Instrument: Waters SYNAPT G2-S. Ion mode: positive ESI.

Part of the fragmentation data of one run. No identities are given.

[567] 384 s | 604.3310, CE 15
+++ [>30%]: 604.3367	604.3242	386.4146	549.1852 | ++ [5-30%]: 163.0319	461.0055	164.0340	563.2855	284.1315	519.3041	446.1111	58.0417	523.3516	496.4157	554.2632	502.6804	457.2116	67.0561

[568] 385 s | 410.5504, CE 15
+++ [>30%]: 301.1412	69.0718	255.0494	398.1555	155.9074	275.8147	319.1928	124.9993	296.8055	254.1662	371.0461	159.1168	101.0255	239.7923	177.0577	405.2165	179.9720	343.1961

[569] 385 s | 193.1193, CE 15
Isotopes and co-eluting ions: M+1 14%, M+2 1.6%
+++ [>30%]: 113.9622	107.0473	84.9373	135.0469	165.0682	134.8933 | ++ [5-30%]: 133.0637	135.0939	85.9463	113.9673	127.0562	153.8497

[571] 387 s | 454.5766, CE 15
+++ [>30%]: 138.1081	137.0058	76.8843	64.0806	163.8406	140.9256	57.9270	58.9764	112.9385	189.0507	447.1135	75.9742	87.8867	85.1022	138.9956	114.9284	275.1614 | ++ [5-30%]: 56.8921

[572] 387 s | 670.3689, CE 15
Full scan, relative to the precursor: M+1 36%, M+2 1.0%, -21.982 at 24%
+++ [>30%]: 670.3713 | + [<5%]: 535.3591	474.0563	557.7977	526.2066	539.7238	549.9173	609.1844	102.0678	616.0622	625.8194	411.2148	413.8719	465.8794	603.2818	111.0742	509.2452	560.2552

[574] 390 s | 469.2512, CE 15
+++ [>30%]: 133.0745	121.1038	435.2426	223.9083	147.9797	426.1727	131.0851	136.9987	383.1129	157.1028	225.9384	165.0458	190.1330	185.1296	217.1033	149.0955	169.1013	382.1677

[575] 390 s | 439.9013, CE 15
+++ [>30%]: 361.0035	143.0804	187.1482	395.2080	139.0345	199.0219	410.0078	69.0344	173.1325	195.1208	276.9011	95.0844	133.0639	158.9297	184.0701	81.0708	161.1327	246.8223

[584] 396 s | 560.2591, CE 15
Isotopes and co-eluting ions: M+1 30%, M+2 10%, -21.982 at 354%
+++ [>30%]: 560.2593 | + [<5%]: 519.2226	518.2268	542.2478	518.2136	261.2028	500.2088	520.2210

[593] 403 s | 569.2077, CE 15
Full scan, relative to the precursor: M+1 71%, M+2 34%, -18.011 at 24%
+++ [>30%]: 492.1465	534.1940	552.2011	536.1746	554.2101	533.1832 | ++ [5-30%]: 516.1843	569.2097	356.0615	518.1639	554.1970	426.1049	551.1919	533.1956	536.1868	527.2951	553.2023	504.1802

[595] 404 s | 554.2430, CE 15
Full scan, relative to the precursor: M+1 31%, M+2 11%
+++ [>30%]: 554.2419	518.2199 | ++ [5-30%]: 210.1692	500.2106	536.2290	536.2393	519.2261	513.3170	185.0593	537.2369	180.1018	513.3054	514.3190 | + [<5%]: 83.0005	501.2176	226.2629	81.0184	516.1890

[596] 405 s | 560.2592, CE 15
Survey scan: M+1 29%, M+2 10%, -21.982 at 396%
+++ [>30%]: 560.2597 | + [<5%]: 518.2205	519.2256	329.0925	543.2170	466.1679	95.0854	442.8913	534.2120	473.2064	552.7164	526.7704	556.7497	454.2304	486.8494	501.2194	552.2264	516.2052

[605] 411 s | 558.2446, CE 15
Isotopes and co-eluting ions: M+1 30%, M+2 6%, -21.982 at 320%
+++ [>30%]: 558.2435 | + [<5%]: 500.0389	225.1656	510.8541	180.9904	540.2407	255.0244	439.0704	541.2249	542.2372	431.7293	507.7694	521.2500	543.7098	442.2983	175.1118	375.3058	409.0229

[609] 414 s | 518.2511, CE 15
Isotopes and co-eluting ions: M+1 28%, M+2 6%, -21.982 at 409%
+++ [>30%]: 479.2253	148.0033	518.2531	397.2041	480.2362	415.2173	398.2155 | ++ [5-30%]: 179.9416	393.2419	393.2344	486.2644	315.9785	433.2251	193.0829	173.0967	161.1354	354.2462	394.2402

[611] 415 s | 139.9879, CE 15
+++ [>30%]: 128.0618	50.4162	54.9399	107.1162

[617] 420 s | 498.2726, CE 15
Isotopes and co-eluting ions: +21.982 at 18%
+++ [>30%]: 203.0629 | ++ [5-30%]: 145.0877	126.0219	204.0636	227.1455	354.2532	105.0695	336.2374	319.2432	354.2419	462.2580	461.2492	164.0386	318.2261	293.2232	372.2639	145.1037 | + [<5%]: 205.0572

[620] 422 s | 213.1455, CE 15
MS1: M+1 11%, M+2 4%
+++ [>30%]: 170.8018 | ++ [5-30%]: 128.0579	74.9551	129.0389	130.9550	128.0622	117.0572	159.1076 | + [<5%]: 167.0827	129.0436	159.1180	131.0836	186.1019	173.0824	194.0437	83.0107	96.9641	128.1196

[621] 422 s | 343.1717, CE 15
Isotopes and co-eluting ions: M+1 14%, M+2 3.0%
+++ [>30%]: 293.1879	145.1009	77.0388	167.0869	143.0847	107.0517	95.0899	198.7820	225.1560	329.2133	171.1177	255.1427	170.1093	121.0650	133.1009	147.0786	309.2202	105.0697

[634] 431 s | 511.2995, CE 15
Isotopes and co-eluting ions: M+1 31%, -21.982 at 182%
+++ [>30%]: 511.2990 | ++ [5-30%]: 147.1148	159.1163	161.1326	493.9524	413.9477	496.2737	227.1735 | + [<5%]: 317.9054	379.4550	305.1812	268.9581	293.1842	67.0546	238.0397	414.3075	236.1518	129.0670

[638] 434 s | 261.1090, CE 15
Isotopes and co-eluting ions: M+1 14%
+++ [>30%]: 133.9104	165.0517	192.0952	191.0848	245.1201	159.1182	131.0598	105.0712	91.0551	167.0820	126.9719	118.0682	149.0999	166.0524	164.0407	222.1144	142.0759	88.0185

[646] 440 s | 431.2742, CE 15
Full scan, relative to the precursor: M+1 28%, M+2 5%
+++ [>30%]: 431.2717	129.0701	209.1537	196.1256	281.1910	394.8012 | ++ [5-30%]: 197.1287	184.0782	131.0851	182.1080	256.8139	142.0710	348.0390	183.1199	328.9549	145.0962	380.0378	243.0721

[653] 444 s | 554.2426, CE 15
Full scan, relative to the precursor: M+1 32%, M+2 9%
+++ [>30%]: 554.2420	536.2306	500.2121 | ++ [5-30%]: 518.2211	501.2160	537.2357 | + [<5%]: 519.2227	512.3009	513.3080	520.2147	518.2345	248.0239	219.9926	429.2366	502.2090	538.2332	246.0105	275.1253

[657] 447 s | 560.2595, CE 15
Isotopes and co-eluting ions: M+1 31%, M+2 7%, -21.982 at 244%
+++ [>30%]: 560.2597 | + [<5%]: 542.2481	543.2479	500.2144	518.2206	554.2422	481.0731	542.2612	543.2604

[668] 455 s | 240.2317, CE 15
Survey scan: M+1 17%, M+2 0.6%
+++ [>30%]: 215.0625	240.2302 | ++ [5-30%]: 105.0684	83.0865	195.0249	157.0885	163.0284	215.8629	135.1167	167.0842	141.0593	153.0713	172.8632	182.0785	197.1337	158.1566	129.0645	105.0590

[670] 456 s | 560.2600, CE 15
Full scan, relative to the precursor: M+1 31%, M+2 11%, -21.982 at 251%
+++ [>30%]: 560.2592 | + [<5%]: 542.2448	523.2993	518.2180	488.1083	410.1846	519.2333	79.0552	550.3755	269.9922	165.0490	432.2396	370.1573

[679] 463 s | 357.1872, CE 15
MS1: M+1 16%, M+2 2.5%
+++ [>30%]: 357.1875

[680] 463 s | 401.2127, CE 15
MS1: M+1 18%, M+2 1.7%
+++ [>30%]: 401.2133 | + [<5%]: 343.1932	56.9894	367.1880	357.9147	384.9294	332.2118	136.9283	93.0696	299.1743	318.9441	302.0854	107.0866	145.1049	211.0747	259.2032	356.0659	272.1071

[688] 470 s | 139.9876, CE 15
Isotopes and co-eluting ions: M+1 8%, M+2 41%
+++ [>30%]: 98.9612	100.9567	95.0853	115.0549

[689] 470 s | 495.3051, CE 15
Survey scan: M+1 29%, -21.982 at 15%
+++ [>30%]: 495.3055 | ++ [5-30%]: 165.0229	93.0679	145.0151	188.1517	182.1053	97.1027	199.1495	169.1046	184.0771	275.1741	145.1037	166.0497	135.1175	237.1626	370.2036	387.1198	165.0490

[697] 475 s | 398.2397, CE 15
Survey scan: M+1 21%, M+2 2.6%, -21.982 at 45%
+++ [>30%]: 398.2394

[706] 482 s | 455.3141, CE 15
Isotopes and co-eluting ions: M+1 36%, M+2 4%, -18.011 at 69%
+++ [>30%]: 121.0990	147.1154	455.3175	133.1016	185.0801	93.0695	439.2388	119.0870	165.0521	173.1351	159.1180	161.0941	123.0432	138.0182	186.1341	271.0173	157.0994	201.1611

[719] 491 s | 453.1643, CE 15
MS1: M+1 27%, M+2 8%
+++ [>30%]: 157.1036	413.2621	104.1076	184.0729	185.1337	197.1308	119.0843	426.3109	201.1662	198.1229	121.1034	136.0160	107.0865	161.1327	81.0690	111.0431	173.0975	189.1638

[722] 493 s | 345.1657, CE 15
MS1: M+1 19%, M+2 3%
+++ [>30%]: 345.1653	179.0339 | ++ [5-30%]: 191.0903	86.0982	180.0951	197.0968	260.1313	329.1404	166.1228	189.0706	157.0978	199.1081	261.1126	91.0538	155.0872	185.1223	154.0770	197.1300

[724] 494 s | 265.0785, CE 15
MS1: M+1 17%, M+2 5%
+++ [>30%]: 220.8919	265.0787 | ++ [5-30%]: 120.0567	262.2511	183.1166	147.0530	204.0832	156.8939	117.0666	141.0720	163.0302	164.0282	98.9531	211.1509	189.0706	205.1614	140.8958	105.0710

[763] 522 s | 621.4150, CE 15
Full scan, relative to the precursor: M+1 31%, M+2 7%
+++ [>30%]: 621.4150

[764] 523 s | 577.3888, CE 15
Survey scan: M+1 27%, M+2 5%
+++ [>30%]: 577.3891

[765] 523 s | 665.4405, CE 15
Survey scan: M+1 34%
+++ [>30%]: 665.4412

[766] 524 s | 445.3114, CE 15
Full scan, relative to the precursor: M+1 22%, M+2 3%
+++ [>30%]: 445.3116

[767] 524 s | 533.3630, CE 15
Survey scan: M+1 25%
+++ [>30%]: 533.3630

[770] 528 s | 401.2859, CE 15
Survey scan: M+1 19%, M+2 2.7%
+++ [>30%]: 401.2857

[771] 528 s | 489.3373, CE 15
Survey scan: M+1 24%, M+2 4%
+++ [>30%]: 489.3369

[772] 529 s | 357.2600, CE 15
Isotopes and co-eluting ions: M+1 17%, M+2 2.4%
+++ [>30%]: 357.2603 | + [<5%]: 344.1290	145.1010	155.0828	351.2618	93.0693

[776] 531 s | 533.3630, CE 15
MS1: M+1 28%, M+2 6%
+++ [>30%]: 533.3632 | + [<5%]: 184.0735	86.0981

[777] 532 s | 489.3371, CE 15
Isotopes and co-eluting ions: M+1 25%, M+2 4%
+++ [>30%]: 489.3374 | + [<5%]: 488.2328

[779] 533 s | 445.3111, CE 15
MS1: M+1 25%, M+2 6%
+++ [>30%]: 445.3115 | ++ [5-30%]: 165.0479 | + [<5%]: 132.0681	427.2813	184.0706	157.9691

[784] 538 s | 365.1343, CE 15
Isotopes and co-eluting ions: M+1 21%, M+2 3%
+++ [>30%]: 187.1523	264.0923	105.0669	156.9160	177.0943	237.1047	115.0550	223.1447	119.0798	215.1828	252.8798	295.0723 | ++ [5-30%]: 163.0360	263.1226	220.0064	117.0714	203.1175	241.1926

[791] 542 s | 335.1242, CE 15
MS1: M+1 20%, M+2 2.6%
+++ [>30%]: 123.0801	91.0562	335.1283	96.0887	296.0472	186.9306	269.2343	241.8643	261.2549	279.2284	93.0708	110.9752	264.8557	263.0979	195.1717	318.9762	256.0172	261.2189

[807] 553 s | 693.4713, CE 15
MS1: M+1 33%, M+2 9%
+++ [>30%]: 693.4721 | ++ [5-30%]: 184.0726 | + [<5%]: 86.0972	163.0324	125.0004

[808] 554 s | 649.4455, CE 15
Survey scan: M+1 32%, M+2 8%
+++ [>30%]: 649.4454 | ++ [5-30%]: 184.0724 | + [<5%]: 124.9998	86.0972	481.2610

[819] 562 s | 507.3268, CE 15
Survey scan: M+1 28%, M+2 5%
+++ [>30%]: 507.3265 | + [<5%]: 184.0726	163.0310	421.2176	165.0485	191.0646	381.1893	185.0785	429.3184	422.2239	104.1062	456.2662	493.0485	83.9239	181.0975	385.2852	171.0592	476.3283

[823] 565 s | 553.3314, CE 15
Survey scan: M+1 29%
+++ [>30%]: 553.3318 | ++ [5-30%]: 441.2070 | + [<5%]: 442.2090	313.2359	295.1518	481.2741

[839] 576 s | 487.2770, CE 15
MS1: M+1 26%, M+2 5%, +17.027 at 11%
+++ [>30%]: 487.2769 | ++ [5-30%]: 341.3022	146.9814 | + [<5%]: 342.3106	443.2494

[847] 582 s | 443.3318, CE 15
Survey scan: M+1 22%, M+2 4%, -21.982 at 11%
+++ [>30%]: 443.3323 | + [<5%]: 425.2568	165.0470	426.2607

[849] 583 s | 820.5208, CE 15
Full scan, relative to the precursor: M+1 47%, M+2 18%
+++ [>30%]: 820.5208	761.4475	184.0730 | ++ [5-30%]: 762.4519	763.4534	637.4504 | + [<5%]: 86.0981	803.7676	638.4531	162.9554	764.4627	125.0016	763.4299	638.4680	639.4602	764.4401	600.5002	702.4621

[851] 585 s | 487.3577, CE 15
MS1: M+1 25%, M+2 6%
+++ [>30%]: 487.3576

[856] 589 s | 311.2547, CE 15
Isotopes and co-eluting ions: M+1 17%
+++ [>30%]: 311.2548 | ++ [5-30%]: 79.0521	241.1563	117.0709	166.0639	185.1288	252.1412	112.9851	123.0921	215.1217	226.8613	237.1055	129.0716 | + [<5%]: 145.1037	159.1139	79.0563	195.1014	196.0888

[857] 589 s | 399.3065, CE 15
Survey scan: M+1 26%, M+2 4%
+++ [>30%]: 399.3053 | ++ [5-30%]: 171.1393 | + [<5%]: 283.2616	171.1357	155.0882	129.0708	161.1314	248.1999	235.8528	311.1682	367.1679	339.1085	387.1919	107.0878	350.2939	355.1818	359.2316	117.0729

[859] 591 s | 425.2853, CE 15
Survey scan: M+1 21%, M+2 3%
+++ [>30%]: 425.2852 | + [<5%]: 374.4387

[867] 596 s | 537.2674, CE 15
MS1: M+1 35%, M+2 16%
+++ [>30%]: 184.0733	537.2670 | ++ [5-30%]: 104.1074	520.3733	125.0001	86.0955 | + [<5%]: 497.2847	60.0808	521.3706	185.0757	497.2717

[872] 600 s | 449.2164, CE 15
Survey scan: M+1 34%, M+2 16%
+++ [>30%]: 449.2137 | + [<5%]: 400.6547	342.0710	147.1180	367.6564	183.1013	348.1673	407.6540	387.6926	216.1367	399.3822	345.1953	306.2804	102.0460	321.8077	353.2947	351.1469	403.2602

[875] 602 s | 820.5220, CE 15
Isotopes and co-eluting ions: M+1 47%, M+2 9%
+++ [>30%]: 184.0740	820.5199	761.4423	763.4644 | ++ [5-30%]: 762.4491	764.4655	761.4600	637.4359	764.4772	185.0718	763.4330	637.4514	740.1734	754.5267 | + [<5%]: 613.5134	638.4641	86.0992	798.4294
